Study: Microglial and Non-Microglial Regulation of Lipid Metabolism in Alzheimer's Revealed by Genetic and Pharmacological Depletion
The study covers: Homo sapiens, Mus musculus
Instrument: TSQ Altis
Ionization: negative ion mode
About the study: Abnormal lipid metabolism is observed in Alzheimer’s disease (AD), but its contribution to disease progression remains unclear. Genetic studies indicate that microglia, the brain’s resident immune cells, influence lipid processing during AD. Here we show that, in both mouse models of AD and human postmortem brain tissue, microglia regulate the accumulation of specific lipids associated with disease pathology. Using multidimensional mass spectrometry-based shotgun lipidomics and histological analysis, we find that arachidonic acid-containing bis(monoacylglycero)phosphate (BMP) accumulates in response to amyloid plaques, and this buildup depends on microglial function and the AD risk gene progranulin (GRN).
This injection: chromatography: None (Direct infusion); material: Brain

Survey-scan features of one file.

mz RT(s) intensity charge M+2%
673.5 22 7.5e4 - -
732.0 22 7.4e4 - -
713.9 22 7.2e4 - -
949.9 22 4.8e4 - -
664.3 22 4.8e4 - -
903.5 22 4.5e4 - -
944.9 22 4.2e4 - -
915.7 22 3.9e4 - -
975.8 22 3.2e4 - -
833.5 23 2.7e5 - -
857.5 23 8.6e4 - -
856.5 23 8.3e4 - -
706.3 23 8.0e4 - -
831.0 23 5.8e4 - -
617.2 23 5.6e4 - -
853.5 23 5.5e4 - -
880.9 23 5.3e4 - -
931.6 23 5.0e4 - -
914.1 23 4.1e4 - -
959.1 23 2.7e4 - -
661.3 24 6.4e4 - -
608.2 24 6.4e4 - -
800.1 24 6.2e4 - -
990.5 24 4.2e4 - -
940.5 24 4.1e4 - -
983.4 24 3.6e4 - -
951.6 24 3.4e4 - -
995.9 24 3.0e4 - -
630.7 25 6.0e4 - -
662.8 25 5.7e4 - -
966.8 25 4.0e4 - -
911.3 25 3.6e4 - -
979.8 25 3.0e4 - -
657.5 26 7.8e4 - -
737.3 26 6.7e4 - -
925.4 26 4.8e4 - -
683.9 26 4.1e4 - -
939.8 26 4.0e4 - -
918.2 26 3.9e4 - -
804.5 26 1.2e5 - -
785.4 26 8.7e4 - -
868.1 26 6.1e4 - -
872.7 26 5.8e4 - -
628.6 26 5.6e4 - -
615.4 26 4.7e4 - -
962.0 26 4.4e4 - -
992.8 26 3.9e4 - -
910.7 27 6.6e4 - -
619.9 27 6.4e4 - -
735.0 27 5.5e4 - -
843.8 27 5.2e4 - -
876.7 27 4.4e4 - -
942.9 27 4.2e4 - -
989.5 27 3.9e4 - -
786.9 28 9.2e4 - -
631.1 28 6.9e4 - -
617.9 28 5.5e4 - -
634.9 28 5.4e4 - -
642.2 28 4.6e4 - -
931.1 28 3.9e4 - -
967.8 28 2.5e4 - -
829.9 29 6.6e4 - -
622.7 29 6.4e4 - -
681.8 29 6.2e4 - -
611.0 29 5.5e4 - -
828.5 29 5.5e4 - -
647.6 29 5.3e4 - -
605.8 29 5.1e4 - -
893.5 29 5.0e4 - -
640.0 29 4.9e4 - -
648.5 29 4.8e4 - -
932.6 29 4.8e4 - -
615.8 29 4.7e4 - -
610.3 29 4.5e4 - -
692.5 29 4.4e4 - -
969.1 29 4.1e4 - -
871.1 29 4.1e4 - -
988.0 29 3.8e4 - -
666.7 29 3.8e4 - -
949.4 29 3.7e4 - -
975.3 29 3.1e4 - -
985.8 29 2.9e4 - -
675.2 30 1.1e5 - -
741.1 30 5.8e4 - -
711.7 30 5.6e4 - -
946.1 30 5.6e4 - -
629.1 30 5.2e4 - -
800.4 30 5.2e4 - -
936.6 30 3.9e4 - -
921.0 30 3.5e4 - -
913.6 30 3.4e4 - -
760.1 30 9.4e4 - -
902.1 30 4.6e4 - -
919.6 30 4.0e4 - -
891.2 30 3.8e4 - -
982.3 30 3.3e4 - -
971.8 30 3.0e4 - -
666.3 31 6.4e4 - -
643.1 31 6.0e4 - -
813.1 31 5.4e4 - -
644.1 31 5.1e4 - -
633.3 31 5.1e4 - -
704.1 31 5.1e4 - -
948.7 31 4.5e4 - -
897.3 31 4.4e4 - -
696.6 31 4.3e4 - -
611.6 31 3.1e4 - -
663.2 32 6.5e4 - -
879.4 32 5.3e4 - -
696.1 32 5.0e4 - -
967.4 32 4.4e4 - -
693.0 33 7.6e4 - -
670.9 33 6.6e4 - -
993.6 33 3.3e4 - -
952.8 33 2.0e4 - -
807.2 34 8.5e4 - -
718.9 34 7.3e4 - -
877.8 34 6.1e4 - -
627.1 34 6.1e4 - -
638.8 34 5.4e4 - -
707.6 34 5.2e4 - -
853.3 34 4.7e4 - -
953.3 34 4.1e4 - -
602.5 34 7.1e4 - -
930.4 34 4.9e4 - -
924.9 34 4.7e4 - -
814.9 34 4.3e4 - -
973.0 34 4.2e4 - -
919.2 34 3.5e4 - -
896.8 34 3.0e4 - -
732.5 35 9.4e4 - -
682.4 35 7.5e4 - -
875.1 35 5.9e4 - -
823.0 35 5.7e4 - -
892.6 35 5.6e4 - -
988.5 35 5.3e4 1 -
624.9 35 5.2e4 - -
852.0 35 5.2e4 - -
827.2 35 4.8e4 - -
997.8 35 4.6e4 - -
891.9 35 4.5e4 - -
958.5 35 4.4e4 1 -
981.9 35 4.1e4 - -
964.8 35 2.6e4 - -
883.5 36 9.2e4 1 -
839.2 36 7.7e4 - -
605.1 36 6.5e4 - -
644.5 36 6.4e4 - -
713.4 36 5.9e4 - -
628.1 36 5.8e4 - -
905.9 36 5.1e4 - -
979.0 36 3.6e4 - -
986.0 36 3.0e4 - -
860.5 37 9.3e4 - -
699.8 37 8.3e4 - -
801.0 37 6.3e4 - -
906.7 37 6.1e4 - -
663.8 37 5.4e4 - -
846.1 37 5.1e4 - -
897.6 37 4.7e4 - -
625.8 37 4.6e4 - -
951.3 37 4.4e4 - -
966.5 37 3.4e4 - -
636.3 37 3.3e4 - -
634.9 38 9.4e4 - -
659.9 38 8.7e4 - -
719.6 38 6.3e4 - -
992.3 38 5.8e4 1 -
707.0 38 5.6e4 - -
646.5 38 5.5e4 - -
647.3 38 5.4e4 - -
802.1 38 5.3e4 - -
855.9 38 5.2e4 - -
643.5 38 5.2e4 - -
977.7 38 5.1e4 - -
988.9 38 5.0e4 1 -
677.7 38 4.8e4 - -
934.3 38 4.7e4 - -
983.6 38 3.1e4 - -
614.1 38 6.9e4 - -
925.6 38 6.3e4 - -
644.0 38 6.3e4 - -
601.7 38 6.0e4 - -
706.5 38 5.9e4 - -
665.5 38 5.8e4 - -
626.4 38 5.8e4 - -
652.1 38 5.4e4 - -
932.9 38 4.7e4 - -
681.4 39 6.5e4 - -
735.0 39 6.2e4 - -
604.7 39 6.2e4 - -
712.2 39 6.1e4 - -
655.0 39 5.8e4 - -
815.2 39 5.6e4 - -
642.4 39 5.4e4 - -
668.6 39 4.9e4 - -
909.1 39 4.8e4 - -
913.1 39 4.7e4 1 -
921.8 39 4.7e4 - -
903.0 39 4.7e4 - -
